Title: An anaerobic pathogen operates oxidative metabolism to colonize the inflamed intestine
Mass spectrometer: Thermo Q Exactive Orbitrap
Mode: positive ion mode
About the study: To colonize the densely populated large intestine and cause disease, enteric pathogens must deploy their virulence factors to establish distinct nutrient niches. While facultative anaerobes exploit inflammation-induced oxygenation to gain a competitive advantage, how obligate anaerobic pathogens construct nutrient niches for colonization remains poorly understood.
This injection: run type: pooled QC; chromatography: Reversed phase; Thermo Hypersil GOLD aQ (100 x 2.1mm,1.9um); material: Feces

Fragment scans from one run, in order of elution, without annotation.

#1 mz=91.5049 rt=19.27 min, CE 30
52.0186 (66), 59.9305 (9), 65.0263 (6), 78.0786 (5), 79.9969 (21), 88.0050 (5), 88.0448 (5), 89.0023 (100)

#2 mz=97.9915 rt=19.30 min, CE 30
56.9424 (27), 56.9651 (43), 77.9988 (21), 81.0703 (100), 87.0044 (18)

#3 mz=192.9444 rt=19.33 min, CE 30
54.8949 (3), 62.0509 (2), 68.0378 (2), 95.0857 (3), 107.9669 (100), 109.1016 (4), 113.0844 (3), 123.1164 (3), 135.1177 (4), 137.0958 (10), 151.9494 (4), 175.1482 (5), 184.8322 (2), 185.8917 (3)

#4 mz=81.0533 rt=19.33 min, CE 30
54.0342 (11), 54.0422 (2), 56.9651 (62), 70.0126 (3), 79.0182 (3), 79.0548 (3), 81.0533 (100)

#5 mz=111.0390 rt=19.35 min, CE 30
78.9993 (20), 88.0046 (100), 97.0097 (14)

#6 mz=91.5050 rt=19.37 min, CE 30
52.0186 (62), 59.9304 (9), 65.0259 (5), 79.9969 (13), 89.0023 (100)

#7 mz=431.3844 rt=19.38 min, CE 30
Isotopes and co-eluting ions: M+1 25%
52.1555 (23), 54.8749 (23), 64.2136 (23), 64.6664 (23), 67.5769 (22), 76.8292 (25), 77.4519 (24), 107.9667 (100), 130.5504 (26), 210.2561 (56), 303.4837 (25)

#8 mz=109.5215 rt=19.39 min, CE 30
67.0544 (11), 67.9348 (10), 77.9991 (82), 82.0141 (7), 86.0069 (9), 86.9930 (16), 87.0045 (100), 100.0245 (8), 105.0035 (12)

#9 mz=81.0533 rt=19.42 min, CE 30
54.0342 (17), 56.9651 (60), 70.0127 (2), 79.0182 (2), 79.0546 (2), 81.0533 (100)

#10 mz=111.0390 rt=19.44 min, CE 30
78.9993 (20), 88.0046 (100), 97.0098 (15)

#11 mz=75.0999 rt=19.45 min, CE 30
63.0228 (2), 72.0277 (3), 75.0999 (100)

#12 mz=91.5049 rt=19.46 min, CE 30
52.0186 (56), 59.9305 (12), 65.0261 (8), 67.0002 (5), 79.9972 (17), 89.0024 (100)

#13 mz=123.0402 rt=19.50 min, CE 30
81.0705 (100), 95.0492 (98), 113.9641 (81)

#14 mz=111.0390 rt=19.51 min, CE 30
78.9993 (24), 88.0047 (100), 97.0098 (13)

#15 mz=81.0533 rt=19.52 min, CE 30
53.0389 (2), 54.0342 (15), 54.0422 (2), 56.9651 (58), 70.0126 (3), 79.0180 (2), 79.0548 (2), 81.0533 (100)

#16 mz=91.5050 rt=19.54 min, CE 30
52.0186 (66), 59.9306 (11), 65.0260 (7), 79.0124 (5), 79.9972 (19), 84.1007 (5), 89.0023 (100)

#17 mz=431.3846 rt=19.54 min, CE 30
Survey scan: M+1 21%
81.0703 (42), 95.0851 (44), 107.9666 (100), 227.1691 (37)

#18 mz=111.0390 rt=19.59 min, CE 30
78.9993 (22), 88.0047 (100), 97.0098 (15)

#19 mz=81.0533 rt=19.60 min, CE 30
53.0390 (2), 54.0342 (15), 56.9651 (58), 70.0126 (4), 79.0181 (2), 79.0545 (3), 81.0533 (100)

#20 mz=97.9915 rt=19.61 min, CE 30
56.9425 (21), 56.9650 (31), 81.0704 (100), 87.0044 (13)

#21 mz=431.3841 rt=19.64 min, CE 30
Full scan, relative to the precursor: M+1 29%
80.9482 (28), 107.9669 (100), 307.1410 (31), 388.2313 (28)

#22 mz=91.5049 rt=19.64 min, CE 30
52.0186 (59), 59.9307 (10), 65.0261 (7), 79.9971 (15), 89.0024 (100)

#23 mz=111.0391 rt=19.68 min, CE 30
78.9993 (21), 88.0046 (100), 97.0098 (15)

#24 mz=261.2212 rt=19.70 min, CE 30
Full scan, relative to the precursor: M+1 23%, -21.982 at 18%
50.3118 (2), 107.9668 (21), 138.5620 (2), 147.4268 (3), 189.7291 (2), 211.6385 (4), 261.2214 (100)

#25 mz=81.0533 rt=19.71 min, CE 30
54.0342 (13), 56.9651 (65), 70.0128 (3), 79.0182 (2), 79.0544 (2), 81.0533 (100)

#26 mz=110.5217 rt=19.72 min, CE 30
77.9991 (13), 78.9993 (22), 87.0044 (14), 88.0047 (100), 97.0098 (16)

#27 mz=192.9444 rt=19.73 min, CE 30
95.0860 (3), 107.9669 (100), 137.0960 (13), 175.1481 (6)

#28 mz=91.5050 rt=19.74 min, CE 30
52.0186 (59), 59.9306 (6), 65.0261 (7), 79.9968 (13), 89.0024 (100)

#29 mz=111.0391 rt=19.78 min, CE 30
78.9993 (18), 88.0047 (100), 97.0098 (15)

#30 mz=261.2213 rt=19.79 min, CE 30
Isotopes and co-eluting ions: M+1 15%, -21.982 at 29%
71.0854 (3), 107.9669 (33), 173.1317 (4), 237.9561 (3), 261.2214 (100)

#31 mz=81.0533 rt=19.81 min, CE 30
54.0341 (9), 54.0421 (1), 56.9651 (61), 70.0126 (3), 79.0182 (3), 79.0544 (2), 81.0533 (100)

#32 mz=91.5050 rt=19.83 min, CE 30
52.0185 (52), 59.9305 (13), 65.0261 (10), 79.9970 (20), 88.0046 (7), 89.0023 (100)

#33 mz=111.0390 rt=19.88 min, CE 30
78.9993 (20), 88.0046 (100), 97.0098 (14)

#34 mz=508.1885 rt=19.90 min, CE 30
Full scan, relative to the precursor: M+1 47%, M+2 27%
107.9664 (100), 123.0242 (57), 297.0816 (38), 392.1714 (34)

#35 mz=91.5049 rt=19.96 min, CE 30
52.0185 (51), 59.9306 (11), 60.0443 (4), 65.0259 (4), 79.9970 (22), 86.8803 (4), 89.0023 (100)

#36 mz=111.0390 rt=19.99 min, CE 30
78.9993 (21), 88.0047 (100), 97.0098 (13)

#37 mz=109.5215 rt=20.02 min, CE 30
67.0545 (15), 77.9991 (100), 82.0145 (8), 86.0069 (8), 86.9933 (14), 87.0043 (94), 100.0247 (15), 105.0038 (9)

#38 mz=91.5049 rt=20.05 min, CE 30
52.0185 (59), 59.9305 (7), 65.0263 (8), 77.9494 (5), 79.9970 (22), 88.0042 (7), 88.0514 (7), 89.0023 (100)

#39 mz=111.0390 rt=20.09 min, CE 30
78.9992 (21), 88.0046 (100), 97.0097 (15)

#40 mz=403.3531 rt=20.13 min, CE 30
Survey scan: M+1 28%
66.9794 (45), 90.9245 (48), 107.9669 (100), 168.1409 (48)
